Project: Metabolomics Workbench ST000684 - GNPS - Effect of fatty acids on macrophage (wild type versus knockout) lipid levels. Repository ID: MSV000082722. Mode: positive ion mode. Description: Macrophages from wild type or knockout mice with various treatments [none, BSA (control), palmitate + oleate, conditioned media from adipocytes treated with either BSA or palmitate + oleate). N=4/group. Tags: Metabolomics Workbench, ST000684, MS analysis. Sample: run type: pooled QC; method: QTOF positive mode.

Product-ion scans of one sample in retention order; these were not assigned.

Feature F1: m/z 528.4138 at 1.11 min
BEGIN PEAKS
528.4147|1000
511.3906|406
493.3898|186
371.2314|126
475.3858|61
133.0855|41
457.3795|37
439.3649|31
177.1146|30
429.3616|28
387.2732|27
317.2511|25
89.0584|24
279.2203|22
457.3637|22
349.3159|20
149.1351|19
315.2496|18
221.1492|18
88.1120|18
273.2379|17
END PEAKS

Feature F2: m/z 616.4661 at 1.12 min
BEGIN PEAKS
616.4604|1000
599.4207|64
599.4506|56
317.1854|48
453.3406|46
425.3564|39
469.3366|34
465.1751|31
581.4053|28
343.1679|27
89.0597|25
459.2867|22
419.1759|21
104.1091|20
581.2663|20
177.1075|19
425.3099|17
133.0816|17
304.2695|14
498.1459|14
273.2453|14
459.2595|13
END PEAKS

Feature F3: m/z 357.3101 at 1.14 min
BEGIN PEAKS
357.3134|1000
59.0619|778
340.1693|365
340.2303|172
322.2473|129
284.1143|115
340.3579|112
228.0449|87
269.2050|70
237.0060|66
133.0616|66
171.1167|56
119.0884|55
339.1836|53
234.9121|44
341.0981|40
340.2932|40
339.2681|40
316.1943|38
296.9861|37
295.2544|37
147.1191|35
END PEAKS

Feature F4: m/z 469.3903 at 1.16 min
BEGIN PEAKS
433.3680|1000
415.3613|945
451.3603|386
391.3508|330
184.0694|311
451.3978|264
434.3281|229
284.1798|223
405.3695|222
452.3506|219
391.3675|196
451.3022|180
185.0746|148
416.3507|135
409.1536|134
133.0856|118
59.0618|114
416.3149|112
279.2309|110
389.3474|109
119.0838|108
452.3649|105
END PEAKS

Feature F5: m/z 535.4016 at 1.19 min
BEGIN PEAKS
535.3976|1000
339.2528|134
500.3818|132
517.3827|76
475.3173|67
464.3673|42
518.3745|35
482.3631|35
475.2817|35
518.3973|32
433.1154|28
499.3848|24
404.2997|21
526.3568|20
518.2235|20
494.2553|16
518.3472|12
499.4037|12
481.3732|12
476.2479|12
257.1917|11
384.3043|10
END PEAKS

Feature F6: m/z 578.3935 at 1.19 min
BEGIN PEAKS
520.3403|1000
578.3943|153
184.0723|148
502.3296|58
END PEAKS

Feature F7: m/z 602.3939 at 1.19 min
BEGIN PEAKS
544.3409|1000
602.3931|178
184.0724|123
526.3309|49
END PEAKS

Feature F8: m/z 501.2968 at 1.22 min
BEGIN PEAKS
501.2944|1000
59.0619|166
483.3825|28
466.3417|27
433.1240|25
442.2710|23
484.3766|22
448.3490|18
484.2937|9
470.7296|9
445.3371|9
119.0845|8
315.1866|7
465.3813|7
END PEAKS

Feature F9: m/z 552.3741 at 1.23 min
BEGIN PEAKS
494.3236|1000
552.3715|186
184.0734|100
476.3105|50
535.3973|47
517.3916|42
END PEAKS

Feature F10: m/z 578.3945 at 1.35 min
BEGIN PEAKS
520.3395|1000
578.3929|142
184.0730|111
502.3289|77
END PEAKS

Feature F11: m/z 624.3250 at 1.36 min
BEGIN PEAKS
624.3246|1000
542.3242|895
483.2459|470
461.2063|265
564.2993|233
503.1803|92
521.2094|54
104.1080|52
571.4290|41
589.4564|39
END PEAKS

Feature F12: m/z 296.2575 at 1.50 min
BEGIN PEAKS
149.0230|1000
279.1581|225
205.0859|208
296.2578|49
END PEAKS
